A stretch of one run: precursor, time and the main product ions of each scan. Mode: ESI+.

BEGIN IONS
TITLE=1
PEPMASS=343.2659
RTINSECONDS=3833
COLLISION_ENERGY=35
300.904 1
301.987 2
307.278 4
319.956 1
325.301 100
END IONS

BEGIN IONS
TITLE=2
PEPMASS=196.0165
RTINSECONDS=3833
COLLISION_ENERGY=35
80.943 2
89.084 3
90.956 2
95.075 3
110.048 3
111.081 1
119.070 1
120.930 6
125.114 3
126.163 1
133.005 7
135.098 12
136.012 2
138.097 87
139.026 25
140.106 3
150.960 4
152.077 8
153.105 6
154.998 100
160.074 2
161.143 3
163.978 1
167.202 4
172.847 6
177.088 27
178.166 13
179.159 3
180.161 6
END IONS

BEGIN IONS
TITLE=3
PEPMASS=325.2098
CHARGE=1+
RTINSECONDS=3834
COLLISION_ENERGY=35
149.034 1
212.108 4
213.158 3
247.257 2
251.248 1
265.178 2
267.140 2
268.158 100
269.263 96
279.225 3
283.875 2
307.121 12
END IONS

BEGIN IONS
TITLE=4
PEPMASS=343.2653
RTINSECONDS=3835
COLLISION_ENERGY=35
108.967 1
173.033 1
247.301 2
249.265 2
302.128 2
307.284 5
314.372 17
324.651 21
325.342 100
END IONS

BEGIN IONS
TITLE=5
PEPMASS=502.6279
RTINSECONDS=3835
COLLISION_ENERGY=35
157.062 20
167.965 39
201.250 44
209.911 29
289.056 14
315.307 5
371.680 20
373.328 50
402.724 15
409.403 20
412.467 6
423.972 23
442.123 40
455.985 49
459.155 46
461.312 50
466.114 58
467.279 5
479.671 21
483.093 17
485.283 100
494.026 56
END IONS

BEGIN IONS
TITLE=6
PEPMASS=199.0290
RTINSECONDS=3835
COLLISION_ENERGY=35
67.065 8
68.976 16
71.035 5
74.094 3
78.992 10
80.979 19
83.064 39
84.110 5
84.955 5
86.028 6
93.030 16
95.002 22
96.056 4
96.982 40
98.010 5
100.061 11
106.944 27
108.105 3
109.044 5
111.064 23
112.119 3
113.996 10
120.984 26
124.095 4
125.016 8
125.998 2
128.031 10
135.099 6
138.098 2
139.140 4
142.073 4
157.975 100
163.049 9
171.179 4
180.182 6
181.032 17
END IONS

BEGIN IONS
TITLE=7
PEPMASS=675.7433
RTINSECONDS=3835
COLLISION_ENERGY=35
302.314 21
319.125 100
385.990 18
407.853 10
420.460 13
438.483 8
454.843 5
479.128 5
481.249 10
492.466 12
546.178 14
611.383 31
616.794 27
620.267 18
632.166 40
634.096 35
636.021 16
639.614 76
655.035 22
656.839 33
657.822 35
658.596 29
659.936 10
666.499 6
END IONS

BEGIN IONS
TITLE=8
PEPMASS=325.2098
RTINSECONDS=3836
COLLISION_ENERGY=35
137.111 1
163.169 1
169.055 2
185.114 1
211.188 2
212.041 4
213.106 2
237.273 1
265.331 1
268.158 68
269.152 100
283.307 2
284.106 1
289.204 1
307.288 15
END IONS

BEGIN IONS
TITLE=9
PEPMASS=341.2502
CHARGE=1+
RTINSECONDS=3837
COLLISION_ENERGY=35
123.135 1
247.289 3
282.755 1
296.683 1
301.906 1
306.776 1
307.381 3
314.392 12
325.315 100
END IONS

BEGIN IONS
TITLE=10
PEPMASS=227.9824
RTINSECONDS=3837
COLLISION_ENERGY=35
102.068 1
166.178 1
170.942 2
172.061 1
186.886 100
198.247 2
204.035 2
207.082 4
209.051 2
210.090 14
END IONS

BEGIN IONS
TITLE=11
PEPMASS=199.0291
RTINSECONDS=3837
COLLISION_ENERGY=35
66.972 9
69.031 20
70.996 6
71.973 8
79.026 7
80.943 27
83.062 51
84.038 6
85.014 7
86.019 14
88.002 3
93.020 22
95.027 32
96.084 6
97.090 47
98.022 7
100.114 17
104.978 3
106.960 35
109.075 6
110.019 5
110.989 23
114.080 13
121.011 27
123.074 4
125.156 16
128.003 12
135.118 6
138.128 4
139.103 5
142.025 4
156.185 7
157.948 100
163.173 11
180.164 10
181.082 14
END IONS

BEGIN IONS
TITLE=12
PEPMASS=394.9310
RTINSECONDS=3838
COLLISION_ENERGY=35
142.004 2
146.168 3
149.011 2
165.215 2
213.233 3
232.941 2
239.294 3
249.159 2
255.153 2
263.208 2
269.087 3
276.872 3
285.301 4
297.178 2
309.038 4
310.785 2
314.118 2
315.046 2
316.222 3
330.201 2
331.050 3
335.211 5
337.201 7
338.947 4
341.311 3
349.720 3
353.257 2
354.173 5
358.337 5
359.303 3
372.931 2
376.450 41
377.363 100
380.015 3
385.285 4
391.016 2
END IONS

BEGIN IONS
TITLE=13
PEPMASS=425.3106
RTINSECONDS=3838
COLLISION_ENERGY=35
171.092 5
185.159 3
194.776 3
206.802 8
211.160 3
229.019 10
239.014 3
249.022 5
261.132 8
269.076 9
271.234 4
271.950 9
277.284 5
285.342 6
293.348 18
295.119 15
298.309 8
305.325 18
325.156 17
329.092 12
331.288 8
362.956 5
365.447 29
367.390 9
368.923 5
371.391 15
373.309 5
383.797 23
395.389 4
397.261 11
401.956 12
406.490 24
407.460 100
408.307 12
412.150 5
416.384 8
END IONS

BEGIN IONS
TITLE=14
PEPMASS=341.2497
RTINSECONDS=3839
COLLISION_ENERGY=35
109.000 2
120.977 2
135.009 3
142.830 1
147.050 3
149.144 3
157.040 1
161.102 2
173.049 1
175.031 1
187.194 2
203.026 1
217.228 2
227.164 1
231.216 2
245.137 1
253.195 1
278.932 1
283.159 2
297.063 1
299.030 1
305.179 3
312.376 2
313.240 1
323.330 100
END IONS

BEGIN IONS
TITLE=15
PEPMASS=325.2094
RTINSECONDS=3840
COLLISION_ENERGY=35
109.011 1
123.011 1
169.134 1
197.056 1
211.101 1
212.027 3
212.998 2
247.191 3
267.156 1
268.195 82
269.267 100
284.116 2
306.245 1
307.186 12
END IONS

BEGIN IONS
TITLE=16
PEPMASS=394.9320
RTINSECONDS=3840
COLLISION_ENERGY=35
133.044 1
179.017 1
186.967 3
194.174 1
197.030 1
225.274 2
230.159 2
249.052 3
251.208 5
253.214 2
277.278 5
281.215 1
283.294 2
293.197 2
300.302 3
305.105 4
310.140 1
323.071 3
335.145 4
337.095 2
347.223 2
348.194 2
349.160 3
353.353 3
358.176 2
366.381 2
367.305 2
375.187 1
377.305 100
380.445 2
385.848 1
END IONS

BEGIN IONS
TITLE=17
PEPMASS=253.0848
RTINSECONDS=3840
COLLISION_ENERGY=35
77.025 8
95.127 5
112.932 5
121.054 9
123.020 7
128.904 5
131.082 5
133.047 5
135.104 11
147.123 5
151.071 41
158.092 4
159.053 6
165.032 5
168.828 7
171.107 10
174.889 21
177.089 9
181.039 6
183.151 6
189.128 6
193.131 14
195.063 12
197.188 21
207.056 8
211.240 14
212.029 6
216.968 33
224.107 10
225.175 41
231.960 15
234.228 8
235.165 100
237.056 5
238.225 13
239.037 6
END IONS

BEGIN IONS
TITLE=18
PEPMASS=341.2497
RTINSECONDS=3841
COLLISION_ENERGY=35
109.110 2
121.016 3
135.110 3
142.994 1
147.057 3
149.065 1
160.997 2
162.958 1
175.033 3
187.237 1
202.950 2
217.113 1
231.247 2
241.184 1
245.202 2
247.310 6
267.291 1
283.298 1
305.101 4
311.916 1
323.237 100
END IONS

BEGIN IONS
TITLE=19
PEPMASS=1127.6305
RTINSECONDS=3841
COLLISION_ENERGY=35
1100.277 100
1104.305 98
1105.971 61
END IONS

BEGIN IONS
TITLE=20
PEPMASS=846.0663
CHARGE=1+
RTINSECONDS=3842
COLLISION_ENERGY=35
324.284 14
349.369 24
489.267 39
606.577 17
608.350 20
609.284 35
678.160 100
739.895 53
746.927 14
750.455 18
757.568 11
785.389 33
799.441 19
802.665 12
817.380 77
826.135 56
827.299 31
END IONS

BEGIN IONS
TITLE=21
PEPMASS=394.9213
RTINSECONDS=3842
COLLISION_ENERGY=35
162.172 3
165.075 4
169.205 2
196.053 2
200.218 2
222.885 2
251.158 3
262.019 2
279.130 2
281.210 2
291.771 3
301.369 2
307.196 4
308.179 2
309.303 2
310.249 3
319.942 1
322.846 2
335.346 2
336.264 4
339.138 1
344.909 2
349.397 4
350.304 2
351.163 3
353.049 9
354.192 2
358.242 4
363.302 3
366.280 3
370.227 2
376.396 35
377.345 100
379.295 2
382.383 2
385.075 2
END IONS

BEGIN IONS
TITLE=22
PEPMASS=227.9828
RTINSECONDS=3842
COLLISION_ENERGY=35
112.066 1
115.904 2
168.202 1
169.952 3
171.167 2
181.133 2
184.033 6
186.874 100
190.986 1
207.094 5
209.146 4
210.109 10
211.001 2
END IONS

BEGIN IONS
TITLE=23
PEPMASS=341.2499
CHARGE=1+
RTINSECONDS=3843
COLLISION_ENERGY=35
109.080 3
121.045 2
135.139 4
142.847 1
147.028 3
149.024 3
151.116 1
161.056 2
169.125 1
172.992 1
175.013 2
209.191 2
217.154 2
241.107 1
245.246 2
247.298 3
283.341 1
295.031 2
299.181 3
300.085 1
304.923 1
312.382 3
323.266 100
END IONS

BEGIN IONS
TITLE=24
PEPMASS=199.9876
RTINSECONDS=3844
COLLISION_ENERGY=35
78.928 1
81.035 1
82.923 3
83.997 2
95.133 1
97.052 2
98.106 1
106.965 1
158.993 100
163.970 1
171.157 1
182.171 3
190.942 1
END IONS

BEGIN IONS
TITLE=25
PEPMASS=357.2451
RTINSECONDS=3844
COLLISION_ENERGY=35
181.197 1
213.241 1
227.263 2
244.784 3
263.183 2
283.234 1
297.212 2
299.326 2
311.291 1
315.741 5
321.327 9
334.356 2
336.968 1
339.302 100
348.253 2
END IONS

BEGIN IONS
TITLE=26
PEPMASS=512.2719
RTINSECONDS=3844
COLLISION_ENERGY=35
153.006 30
182.943 33
198.777 42
249.181 20
294.119 39
295.061 17
308.350 24
322.393 44
373.044 29
389.390 29
409.101 36
410.176 28
448.193 21
448.885 23
452.551 75
454.288 31
457.247 38
459.180 75
465.744 30
466.431 28
468.912 100
471.010 49
475.038 61
475.716 20
477.222 33
479.893 20
481.372 16
482.511 35
483.198 44
484.097 50
485.695 27
488.808 82
493.899 78
494.678 55
495.491 68
500.292 93
END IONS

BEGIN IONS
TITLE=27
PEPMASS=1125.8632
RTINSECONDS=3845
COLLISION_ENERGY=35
665.546 100
1004.133 23
END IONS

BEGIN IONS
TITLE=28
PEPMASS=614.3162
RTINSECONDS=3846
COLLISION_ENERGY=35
176.935 19
247.082 13
255.009 21
282.095 21
283.269 9
310.984 28
315.151 11
321.291 10
340.387 8
380.184 11
393.052 21
402.370 10
457.130 13
462.819 17
465.208 15
479.398 50
506.377 36
512.023 60
515.026 19
524.388 39
526.806 12
533.553 42
534.849 42
555.139 28
556.261 33
560.903 17
571.410 52
572.674 54
588.785 15
591.550 10
592.181 12
592.836 11
594.207 82
595.853 100
596.549 85
597.401 28
END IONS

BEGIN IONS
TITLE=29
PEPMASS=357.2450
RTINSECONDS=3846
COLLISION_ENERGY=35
108.963 2
149.101 1
156.092 1
157.049 2
188.995 1
200.997 1
202.163 2
204.969 1
213.190 2
217.229 1
245.288 2
269.119 1
311.194 2
316.004 4
321.249 11
328.340 1
330.042 1
333.738 2
339.326 100
340.353 1
345.862 1
END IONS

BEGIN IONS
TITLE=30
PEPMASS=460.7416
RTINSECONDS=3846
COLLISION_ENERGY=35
173.207 9
181.018 11
202.771 5
250.302 9
251.233 8
259.144 8
263.221 9
270.201 8
284.120 5
296.833 7
316.254 7
327.255 7
341.265 11
376.283 5
386.288 10
389.352 15
397.116 13
398.368 20
401.372 9
403.889 6
407.272 5
410.291 9
414.139 48
415.089 19
415.705 5
416.745 20
419.242 77
419.951 16
422.108 14
423.382 7
425.202 48
426.303 7
429.949 17
442.360 100
443.350 58
444.539 14
END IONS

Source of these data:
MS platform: LTQ-FT (Thermo Fisher Scientific)
Sample: blank injection
Data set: LC-MS analysis of parsley
Accession: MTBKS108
